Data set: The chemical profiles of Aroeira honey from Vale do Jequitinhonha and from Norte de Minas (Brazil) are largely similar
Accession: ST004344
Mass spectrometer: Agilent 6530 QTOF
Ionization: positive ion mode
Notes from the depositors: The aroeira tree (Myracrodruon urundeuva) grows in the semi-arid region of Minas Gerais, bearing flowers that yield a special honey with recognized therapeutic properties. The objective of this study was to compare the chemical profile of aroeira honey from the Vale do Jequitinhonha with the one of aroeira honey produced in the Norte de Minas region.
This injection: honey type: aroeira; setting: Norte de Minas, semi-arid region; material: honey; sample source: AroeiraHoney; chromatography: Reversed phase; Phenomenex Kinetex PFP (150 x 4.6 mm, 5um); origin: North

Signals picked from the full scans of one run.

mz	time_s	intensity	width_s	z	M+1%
511.190	486	1.2e3	12	-	-
132.045	486	2.3e3	4	-	-
227.126	486	1.7e3	6	-	-
294.093	486	1.5e3	3	-	-
223.061	486	1.5e3	7	-	-
365.108	486	1.3e3	6	-	-
351.079	487	1.3e3	9	-	-
334.111	487	1.2e3	16	-	-
107.050	487	1.6e3	8	-	-
309.101	487	1.4e3	3	-	-
472.186	487	1.3e3	5	-	-
277.120	487	1.3e3	3	-	-
123.099	487	1.2e3	12	-	-
116.931	487	1.2e3	14	-	-
124.962	487	1.2e3	6	-	-
245.100	488	5.1e3	13	-	-
529.203	488	4.8e3	12	-	-
242.091	488	2.5e3	4	-	-
445.797	488	1.6e3	41	-	-
315.154	489	1.5e3	6	-	-
204.065	489	1.4e3	4	-	-
273.123	489	1.2e3	3	-	-
244.101	489	1.2e3	3	-	-
257.094	490	2.5e3	5	-	-
530.207	490	1.6e3	11	1	41
187.037	490	1.5e3	5	-	-
161.064	490	1.5e3	6	-	-
266.139	490	3.7e3	4	-	-
165.055	490	3.1e3	4	-	-
320.186	490	1.5e3	6	-	-
509.178	491	2.1e3	8	1	49
362.125	491	2.6e3	4	-	-
351.129	491	2.1e3	8	-	-
396.130	491	1.3e3	12	-	-
254.102	492	2.9e3	5	-	-
323.110	492	2.1e3	4	-	-
412.160	492	1.6e3	8	-	-
398.148	492	1.5e3	4	-	-
546.205	492	1.4e3	12	-	-
166.960	492	1.2e3	13	-	-
236.093	492	1.2e3	4	-	-
365.108	493	1.4e3	4	-	-
124.960	493	1.1e3	4	-	-
371.167	493	4.7e3	5	1	26
127.074	493	1.4e3	21	-	-
331.130	494	4.3e3	10	-	-
451.173	494	1.8e3	3	-	-
417.167	494	3.4e3	4	-	-
279.136	494	2.3e3	3	-	-
132.082	494	1.1e3	21	-	-
161.061	495	1.8e3	7	-	-
279.158	495	1.5e3	12	-	-
106.066	495	5.0e3	7	-	-
225.110	495	2.9e3	8	-	-
332.120	495	2.3e3	8	-	-
303.135	496	3.2e3	7	1	25
429.168	496	2.7e3	4	-	-
408.166	496	2.2e3	8	-	-
218.066	496	2.1e3	7	-	-
230.100	496	2.1e3	3	-	-
430.158	496	1.4e3	11	-	-
254.105	496	1.4e3	7	-	-
355.165	496	1.4e3	4	-	-
441.799	496	1.3e3	11	-	-
403.155	496	1.3e3	5	-	-
411.111	496	1.3e3	6	-	-
124.040	496	1.1e3	8	-	-
409.169	496	1.1e3	5	-	-
273.183	496	1.1e3	10	-	-
430.150	496	1.7e3	4	-	-
136.077	496	1.1e3	8	-	-
387.159	496	1.1e3	9	-	-
402.116	497	3.9e3	4	-	-
165.065	497	3.8e3	4	-	-
276.125	497	2.9e3	7	1	27
198.091	497	2.4e3	4	-	-
288.132	497	1.9e3	4	-	-
130.065	497	1.8e3	12	-	-
533.220	497	1.6e3	6	-	-
188.071	497	5.2e3	7	1	14
146.060	497	4.8e3	5	-	-
321.145	497	2.8e3	7	-	-
216.979	497	1.1e3	27	-	-
378.120	498	3.1e3	6	-	-
135.045	498	1.7e3	8	-	-
241.946	498	1.7e3	3	-	-
149.060	498	1.3e3	2	-	-
116.931	498	1.3e3	44	-	-
329.172	498	1.7e3	14	-	-
290.115	498	1.4e3	4	-	-
206.082	499	4.3e3	4	-	-
398.181	499	1.3e3	5	-	-
407.182	499	1.2e3	6	-	-
546.208	499	1.4e3	7	-	-
333.142	499	1.4e3	3	-	-
324.162	500	1.6e3	12	-	-
351.091	500	1.4e3	7	-	-
431.182	500	3.7e3	7	-	-
279.133	500	1.8e3	8	-	-
410.137	500	1.4e3	4	-	-
138.965	500	1.2e3	16	-	-
436.160	501	1.2e3	5	-	-
140.957	501	1.1e3	13	-	-
333.148	501	1.1e3	3	-	-
232.134	501	4.5e3	21	-	-
272.185	501	1.6e3	4	-	-
265.108	502	4.1e3	4	-	-
129.103	502	1.6e3	8	-	-
315.156	502	1.4e3	5	-	-
403.154	502	1.2e3	9	-	-
161.062	502	1.4e3	5	-	-
507.200	502	1.1e3	4	-	-
315.104	502	1.1e3	5	-	-
274.108	503	2.3e3	4	-	-
451.169	503	1.8e3	4	1	34
429.238	503	1.1e3	19	-	-
405.169	503	1.1e3	4	-	-
267.119	503	2.4e3	4	-	-
304.129	503	2.0e3	3	-	-
405.162	503	1.3e3	16	-	-
201.106	503	1.3e3	4	-	-
156.080	503	1.3e3	13	-	-
210.113	503	1.1e3	5	-	-
387.156	504	1.2e3	4	-	-
391.287	504	1.9e3	4	-	-
327.135	504	1.8e3	6	-	-
304.133	505	1.5e3	2	-	-
441.804	505	1.3e3	20	-	-
349.097	505	1.3e3	3	-	-
217.106	505	1.3e3	24	-	-
289.097	505	1.4e3	6	-	-
283.175	506	2.0e3	5	-	-
303.135	506	1.8e3	4	-	-
506.165	506	1.3e3	5	-	-
357.100	506	1.3e3	4	-	-
377.133	506	1.1e3	8	-	-
252.087	506	2.6e3	5	-	-
321.124	506	2.5e3	5	-	-
349.092	506	1.5e3	4	-	-
134.893	506	1.4e3	13	-	-
400.151	507	2.9e3	3	-	-
234.077	507	2.5e3	4	-	-
149.059	507	1.6e3	7	-	-
283.177	507	1.4e3	5	-	-
123.117	507	1.2e3	9	-	-
231.120	507	1.1e3	17	-	-
135.043	507	1.8e3	4	-	-
509.181	507	1.6e3	5	-	-
289.090	507	1.2e3	7	-	-
357.146	507	1.1e3	2	-	-
190.123	508	4.8e3	4	-	-
499.145	508	3.0e3	4	1	38
350.140	508	2.5e3	6	-	-
364.138	508	1.2e3	4	-	-
225.110	508	3.4e3	5	-	-
304.119	508	2.5e3	3	-	-
499.139	509	3.0e3	4	1	37
494.185	509	1.8e3	12	-	-
333.146	509	1.2e3	8	-	-
593.231	509	1.2e3	8	-	-
372.174	509	2.1e3	5	-	-
123.099	509	1.4e3	9	-	-
116.071	509	1.3e3	6	-	-
317.115	510	2.3e3	7	-	-
297.240	510	1.4e3	29	-	-
315.151	510	1.4e3	3	-	-
362.156	510	1.3e3	4	-	-
320.130	510	1.5e3	2	-	-
380.134	510	1.4e3	8	-	-
455.153	511	1.5e3	4	-	-
282.135	511	1.3e3	4	-	-
294.136	511	1.1e3	3	-	-
124.962	511	1.1e3	5	-	-
389.176	511	4.5e3	5	-	-
167.034	511	1.2e3	15	-	-
303.145	511	1.2e3	8	-	-
463.171	512	4.2e3	6	1	37
387.156	512	1.2e3	3	-	-
325.120	512	4.2e3	4	-	-
241.097	512	1.5e3	4	-	-
306.138	512	1.2e3	4	-	-
324.145	513	4.6e3	7	1	31
210.113	513	2.9e3	3	-	-
214.087	513	1.2e3	4	-	-
342.156	513	2.6e3	7	-	-
169.077	513	1.6e3	4	-	-
263.142	513	1.4e3	3	-	-
560.225	514	5.0e3	12	1	37
347.124	514	1.8e3	7	-	-
279.162	514	1.3e3	6	-	-
120.954	514	1.3e3	5	-	-
217.102	514	1.2e3	4	-	-
127.075	514	1.2e3	23	-	-
122.968	514	1.1e3	7	-	-
427.209	514	1.6e3	5	-	-
297.032	514	1.3e3	12	-	-
332.131	514	1.1e3	7	-	-
240.102	515	3.8e3	4	-	-
265.025	515	1.2e3	11	-	-
138.055	515	1.9e3	6	-	-
